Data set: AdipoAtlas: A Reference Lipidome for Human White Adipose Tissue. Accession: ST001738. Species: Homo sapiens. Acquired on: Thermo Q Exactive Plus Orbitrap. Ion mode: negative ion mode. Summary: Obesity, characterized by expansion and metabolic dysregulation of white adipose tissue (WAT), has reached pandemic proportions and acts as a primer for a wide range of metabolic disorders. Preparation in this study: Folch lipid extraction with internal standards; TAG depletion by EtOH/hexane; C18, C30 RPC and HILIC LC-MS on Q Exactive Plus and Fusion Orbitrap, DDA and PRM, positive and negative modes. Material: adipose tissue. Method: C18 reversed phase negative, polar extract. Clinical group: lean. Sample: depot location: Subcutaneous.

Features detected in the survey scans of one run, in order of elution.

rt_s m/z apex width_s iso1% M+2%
1139 520.909 1.3e5 20 13 -
1140 440.888 5.3e4 20 - -
1140 802.596 4.6e4 31 56 -
1140 636.557 2.1e5 10 41 -
1140 446.905 1.8e5 23 - -
1140 714.544 6.7e4 9 43 -
1140 794.569 6.3e4 11 52 -
1140 883.626 4.5e4 15 - -
1140 626.528 3.4e4 11 - -
1141 322.904 6.2e4 19 - -
1141 640.551 5.1e4 9 45 -
1143 722.512 1.4e5 10 - -
1143 816.612 1.3e5 17 - -
1143 991.633 9.4e4 11 61 18
1143 688.588 5.9e4 17 - -
1143 1059.620 5.0e4 10 41 -
1144 966.694 4.0e4 11 67 -
1144 855.659 1.0e6 17 54 15
1144 134.865 8.8e5 2 - -
1144 923.646 2.1e5 13 51 15
1144 748.528 6.4e4 9 50 -
1145 723.516 6.1e4 10 24 -
1146 940.679 8.5e4 10 60 20
1147 858.622 1.3e5 34 - -
1147 134.865 7.5e5 11 - -
1148 859.625 7.2e4 20 - -
1148 608.562 3.9e4 11 - -
1149 776.559 4.4e4 11 - -
1150 1007.589 4.7e4 15 56 -
1151 871.615 3.0e5 15 51 14
1151 939.602 1.1e5 19 54 -
1151 822.578 4.3e4 19 - -
1151 793.599 3.8e4 15 49 32
1152 609.556 4.2e4 10 42 -
1152 743.603 4.3e4 10 60 -
1153 239.059 4.8e4 10 - -
1154 115.021 8.0e4 46 - -
1154 313.078 4.7e4 9 18 -
1154 875.581 3.6e4 22 - -
1155 752.559 1.9e5 12 49 13
1156 874.578 7.8e4 22 - -
1157 829.643 7.9e5 17 54 14
1157 744.554 6.2e5 11 48 12
1157 806.591 5.0e5 18 45 13
1157 900.594 4.1e5 19 57 18
1157 968.581 1.7e5 22 51 19
1157 897.630 1.4e5 23 56 -
1157 800.625 1.0e5 10 51 11
1157 812.541 9.8e4 10 43 -
1157 698.512 5.4e4 9 - -
1157 965.617 5.3e4 24 - -
1157 612.557 4.4e4 11 42 -
1157 1037.572 4.2e4 23 - -
1157 880.529 3.9e4 10 - -
1158 135.010 7.2e4 98 - -
1160 172.958 8.1e4 10 - -
1160 256.955 7.0e4 49 - -
1161 1036.568 7.0e4 25 - -
1161 966.621 3.8e4 17 28 -
1161 133.012 3.7e4 47 - -
1161 942.565 3.4e4 24 - -
1162 134.866 3.5e5 10 - -
1162 160.976 1.1e5 14 - -
1165 160.976 1.2e5 3 - -
1166 316.947 8.6e5 8 - -
1168 104.021 4.1e4 45 - -
1169 316.947 9.9e5 3 - -
1169 105.017 7.9e4 48 - -
1173 158.978 9.5e5 79 - -
1173 778.575 2.5e5 11 45 15
1173 100.905 1.8e5 310 - -
1173 624.557 1.2e5 11 45 -
1173 875.685 6.2e4 12 - -
1173 846.562 5.4e4 8 44 -
1173 356.924 3.5e4 34 - -
1173 316.947 1.1e6 5 - -
1174 100.904 1.3e5 274 - -
1174 648.593 5.2e4 12 52 -
1174 710.545 4.4e4 14 - -
1175 115.920 4.6e5 30 - -
1175 116.921 6.6e4 19 - -
1175 639.520 5.1e4 9 42 -
1176 629.491 4.8e4 9 40 42
1176 708.546 3.7e4 13 - -
1176 655.507 5.6e4 10 - -
1178 683.526 3.0e5 15 47 11
1178 709.542 1.1e5 14 - -
1178 440.888 7.8e4 37 - -
1178 657.512 6.5e4 15 - -
1178 658.517 6.3e4 12 37 31
1179 226.966 5.3e5 62 - -
1179 362.940 3.2e5 40 - -
1179 100.933 2.8e5 27 - -
1179 160.976 1.5e5 19 - -
1179 293.175 9.3e4 19 - -
1179 712.552 9.3e4 13 48 -
1179 159.975 8.3e4 19 - -
1179 682.530 8.0e4 15 - -
1179 596.562 6.1e4 10 34 -
1179 766.538 5.9e4 9 42 -
1179 156.981 3.9e4 19 - -
1179 984.705 3.9e4 8 71 -
1179 676.588 3.7e4 11 - -
1179 872.682 3.7e4 7 47 -
1179 869.674 3.6e4 16 54 -
1179 295.953 3.4e4 39 - -
1179 716.523 3.4e4 9 42 -
1179 364.938 5.3e4 41 - -
1180 243.946 4.5e4 43 - -
1180 250.964 3.4e4 42 - -
1180 304.914 9.1e4 44 - -
1181 101.934 4.1e4 17 - -
1181 394.891 3.6e4 34 - -
1181 264.934 3.5e4 36 - -
1181 378.918 6.4e5 39 - -
1181 158.975 6.0e5 23 - -
1181 514.892 2.8e5 35 11 -
1181 527.446 9.8e4 10 35 -
1181 1178.777 8.0e4 9 64 -
1181 116.928 7.1e4 62 - -
1181 390.891 6.9e4 37 - -
1181 576.863 6.3e4 33 - -
1181 458.879 4.8e4 33 - -
1181 210.884 3.7e4 31 - -
1181 521.913 3.5e4 30 - -
1182 384.935 6.9e5 38 - -
1182 446.905 3.7e5 38 9 -
1182 613.552 9.6e4 10 - -
1182 296.950 4.4e4 35 - -
1182 424.911 4.4e4 31 - -
1183 582.880 1.8e5 34 - -
1183 240.928 7.9e4 38 - -
1183 786.842 3.5e4 22 - -
1183 452.922 5.5e5 34 8 4
1183 520.909 3.1e5 33 - -
1183 612.548 2.3e5 11 - -
1183 639.567 8.5e4 10 41 -
1183 300.902 7.1e4 40 - -
1183 508.876 6.9e4 36 - -
1183 604.871 5.2e4 19 - -
1183 806.647 4.4e4 15 - -
1183 216.937 4.0e4 22 - -
1183 615.549 3.6e4 11 - -
1183 401.925 3.6e4 24 - -
1183 384.874 3.4e4 38 - -
1184 650.867 1.1e5 24 10 -
1184 288.936 6.4e4 40 - -
1184 372.901 5.8e4 38 - -
1184 385.938 5.3e4 34 - -
1184 197.963 4.2e4 24 - -
1184 598.854 3.5e4 20 - -
1184 254.917 1.4e5 40 - -
1184 656.884 9.3e4 22 - -
1184 379.921 4.8e4 39 - -
1184 644.851 4.6e4 28 - -
1184 112.987 3.9e4 10 - -
1185 805.644 8.3e4 13 - -
1185 498.915 5.8e4 33 - -
1185 316.887 3.9e4 40 - -
1185 763.609 3.5e4 10 - -
1185 442.893 1.2e5 38 - -
1185 368.889 1.0e5 24 - -
1185 322.904 9.8e4 40 - -
1185 430.928 8.3e4 37 - -
1185 536.884 5.5e4 35 - -
1185 333.938 5.1e4 38 - -
1185 166.924 4.1e4 37 - -
1186 136.863 7.3e5 84 - -
1186 306.919 2.4e5 39 - -
1186 436.876 6.6e4 24 - -
1186 614.545 6.5e4 10 - -
1186 718.855 5.2e4 23 - -
1186 352.912 3.9e4 24 - -
1186 588.897 1.8e5 32 - -
1186 674.608 1.2e5 22 48 -
1186 724.872 4.4e4 22 - -
1187 232.914 6.8e4 40 - -
1187 504.864 5.5e4 21 - -
1187 376.903 5.2e4 26 - -
1187 566.902 4.4e4 24 - -
1187 526.866 3.5e4 33 - -
1187 298.887 3.4e4 20 - -
1187 578.868 6.4e4 24 - -
1187 400.909 5.4e4 38 - -
1187 1263.829 4.5e4 10 91 -
1188 363.941 4.3e4 36 - -
1188 530.866 3.7e4 33 - -
1188 492.898 3.6e4 34 - -
1189 374.906 1.5e5 38 - -
1189 817.643 4.1e5 18 55 12
1189 885.630 1.0e5 15 56 -
1189 953.617 5.4e4 17 50 -
1189 572.851 4.2e4 19 - -
1190 119.947 4.3e4 22 - -
1192 664.588 2.2e5 10 45 -
1192 846.667 4.5e4 11 - -
1192 239.059 3.9e4 10 - -
1192 796.547 1.4e5 11 - -
1192 654.559 4.6e4 10 - -
1192 148.949 4.0e4 41 - -
1193 1152.761 9.6e4 10 72 -
1193 884.599 5.1e4 15 - -
1193 146.966 3.5e4 37 - -
1194 728.559 7.6e5 12 46 11
1194 911.646 1.1e5 17 49 17
1194 308.916 8.4e4 37 - -
1194 864.534 7.0e4 11 52 -
1194 797.550 6.8e4 11 30 -
1194 1016.724 6.2e4 10 56 -
1194 932.521 4.4e4 11 - -
1194 843.659 4.4e5 18 52 16
1194 778.575 1.1e5 12 50 -
1194 332.922 5.9e4 37 - -
1196 238.931 2.3e5 40 - -
1196 707.594 8.3e4 10 50 -
1196 170.944 5.6e4 39 - -
1196 979.633 4.9e4 15 - -
1196 702.544 3.8e4 11 - -
1196 646.856 3.5e4 23 - -
1196 691.607 4.9e5 12 24 -
1196 680.574 2.4e5 10 52 -
1196 817.615 1.2e5 18 21 -
1196 510.881 9.3e4 24 - -
1196 468.896 6.8e4 35 - -
1196 444.890 4.2e4 23 - -
1197 296.890 4.2e4 22 - -
1197 758.591 3.5e4 7 50 -
1198 690.603 1.1e6 12 - -
1198 816.612 2.5e5 19 - -
1198 682.570 7.3e4 9 53 -
1200 160.976 1.5e5 12 - -
1201 628.543 6.8e4 11 43 34
1201 754.575 3.9e4 31 48 -
1204 639.576 2.2e5 10 24 -
1205 134.865 9.5e5 12 - -
1206 638.572 5.0e5 10 - -
1206 1061.636 1.5e5 20 63 -
1206 1129.623 7.0e4 20 - -
1206 990.708 4.4e4 10 61 -
1207 925.662 7.6e5 18 59 17
1207 993.649 3.1e5 18 54 -
1207 818.627 6.1e4 31 - -
1207 915.633 5.8e4 18 - -
1207 1130.627 4.6e4 18 - -
1207 655.562 4.2e4 14 - -
1208 847.645 9.2e4 19 53 -
1208 666.594 6.6e4 11 21 -
1208 987.632 5.4e4 17 76 -
1208 1197.610 3.8e4 20 62 -
1208 797.650 8.3e4 18 - -
1208 102.854 3.6e4 15 - -
1208 983.620 3.6e4 18 - -
1209 700.528 5.1e4 10 46 -
1210 664.588 6.2e5 11 48 -
1210 750.543 9.7e4 11 53 16
1210 855.675 1.0e5 11 36 -
1210 968.710 8.1e4 11 57 24
1210 654.559 7.2e4 11 - -
1210 995.655 5.6e4 18 - -
1210 798.653 5.0e4 11 - -
1211 648.593 4.3e4 10 - -
1212 854.672 1.8e5 11 - -
1212 1055.619 4.7e4 16 - -
1212 922.659 3.5e4 10 - -
1215 792.612 6.5e4 18 - -
1216 451.291 8.2e4 24 - -
1216 636.593 1.2e5 10 43 10
1217 134.865 8.7e5 6 - -
1220 772.638 3.9e4 11 - -
1221 710.630 4.9e4 10 46 -
1222 662.609 4.8e4 12 57 -
1222 134.865 9.1e5 4 - -
1222 961.616 4.9e4 15 - -
1223 821.630 8.6e4 16 50 27
1223 726.543 4.2e4 9 - -
1223 1029.604 3.7e4 19 55 -
1223 897.647 3.4e4 11 - -
1223 899.646 7.6e5 17 54 16
1223 828.656 3.3e5 10 55 14
1223 967.633 3.1e5 18 54 15
1223 678.603 1.7e5 10 48 -
1223 1035.620 1.3e5 25 56 21
1223 771.634 9.0e4 10 - -
1223 115.020 8.8e4 44 - -
1223 1104.611 4.0e4 24 - -
1224 134.865 9.1e5 5 - -
1226 896.643 5.8e4 10 - -
1226 860.637 5.5e4 22 - -
1226 705.622 4.8e4 11 - -
1226 1103.608 6.2e4 25 - -
1226 889.617 4.9e4 18 - -
1227 640.588 3.8e4 11 49 -
1229 704.619 8.7e4 11 - -
1229 135.010 7.4e4 244 - -
1230 239.059 5.2e4 9 - -
1232 205.014 3.6e4 52 - -
1234 1092.768 4.9e4 15 72 -
1235 160.976 1.6e5 34 - -
1235 316.947 1.1e6 7 - -
1236 160.976 1.7e5 4 - -
1236 1171.595 3.7e4 26 - -
1237 860.694 9.1e4 16 38 -
1237 720.631 4.4e4 10 67 -
1237 1383.870 3.6e4 6 71 -
1238 666.595 3.1e5 8 43 27
1238 652.588 1.9e5 10 40 14
1238 693.614 9.7e4 9 51 -
1239 678.603 4.1e5 10 52 -
1239 668.575 8.5e4 11 56 -
1240 160.976 1.6e5 6 - -
1242 680.609 4.4e4 11 - -
1242 316.887 3.6e4 53 - -
1242 695.594 3.4e4 9 43 -
1244 871.690 1.5e5 36 52 -
1244 711.558 7.1e4 8 46 -
1248 834.679 7.7e4 10 - -
1248 624.593 6.0e4 9 41 -
1248 668.603 4.6e4 9 - -
1249 640.580 2.9e5 9 47 32
1249 939.677 3.8e4 19 - -
1249 424.911 4.7e4 43 - -
1250 160.976 1.7e5 4 - -
1251 833.674 1.4e5 15 - -
1251 112.987 5.4e4 13 - -
1252 1180.792 6.7e4 10 81 -
1254 718.615 3.5e4 11 70 -
1254 682.590 4.1e5 10 - -
1254 709.609 1.4e5 10 53 -
1254 842.672 1.3e5 10 53 16
1254 684.586 1.1e5 10 63 -
1254 756.590 5.4e4 13 57 -
1254 1050.639 4.7e4 23 - -
1255 134.866 3.7e5 7 - -
1256 847.681 1.7e5 18 21 -
1257 913.662 2.8e5 20 55 16
1257 981.649 1.4e5 17 55 -
1258 846.678 5.9e5 19 - -
1258 1106.784 9.1e4 14 73 -
1258 1117.623 4.9e4 21 - -
1258 760.606 4.3e4 10 - -
1259 1049.636 6.8e4 23 - -
1264 160.976 1.7e5 9 - -
1266 684.598 5.3e4 10 - -
1266 1018.740 4.3e4 10 64 -
1266 659.575 4.2e4 10 - -
1266 594.854 4.1e4 18 - -
1266 754.656 3.7e4 8 52 -
1266 728.559 3.6e4 11 45 -
1267 656.575 2.5e5 11 45 28
1267 690.640 6.1e4 11 - -
1270 160.976 1.6e5 2 - -
1270 710.613 4.5e4 11 - -
1270 500.852 4.5e4 18 - -
1270 452.862 3.9e4 21 - -
1270 672.858 3.9e4 18 - -
1271 683.594 2.4e5 11 - -
1271 138.860 1.6e5 252 - -
1271 588.836 3.8e4 13 - -
1271 786.842 5.5e4 20 - -
1272 440.888 7.5e4 56 - -
1272 684.586 7.5e4 9 - -
1272 580.865 4.0e4 27 - -
1272 724.872 8.7e4 23 - -
1273 384.874 3.7e4 59 - -
1274 718.855 8.5e4 22 - -
1275 160.976 1.7e5 4 - -
1275 714.843 5.7e4 16 - -
1275 136.862 2.3e5 181 - -
1275 572.851 7.8e4 24 - -
1275 296.890 6.9e4 27 - -
1275 568.840 3.6e4 21 - -
1275 782.830 3.6e4 15 - -
1276 646.856 9.0e4 20 - -
1276 526.866 6.1e4 28 - -
1276 640.838 5.5e4 21 - -
1276 560.885 5.0e4 21 - -
1276 792.859 4.8e4 19 - -
1276 589.900 4.7e4 19 - -
1276 656.592 3.6e4 8 - -
1276 694.636 5.2e4 8 - -
1276 372.901 4.8e4 115 - -
1277 160.976 1.7e5 3 - -
1277 695.639 3.7e4 10 - -
1278 228.963 8.8e4 117 - -
1278 886.709 4.8e4 16 - -
1278 654.596 8.9e4 8 49 -
1278 712.838 3.7e4 21 - -
1278 681.613 3.6e4 6 - -
1279 666.631 5.0e4 9 - -
1280 664.624 4.9e5 10 50 -
1280 856.687 2.7e5 9 - -
1280 885.706 8.5e4 16 - -
1280 924.675 7.0e4 8 64 -
1280 846.658 5.9e4 9 57 -
1280 858.695 3.9e4 8 - -
1280 956.739 3.8e4 9 59 -
1282 857.691 1.2e5 10 - -
1282 205.014 4.4e4 60 - -
1283 134.865 1.1e6 5 - -
1283 706.635 8.4e4 12 55 -
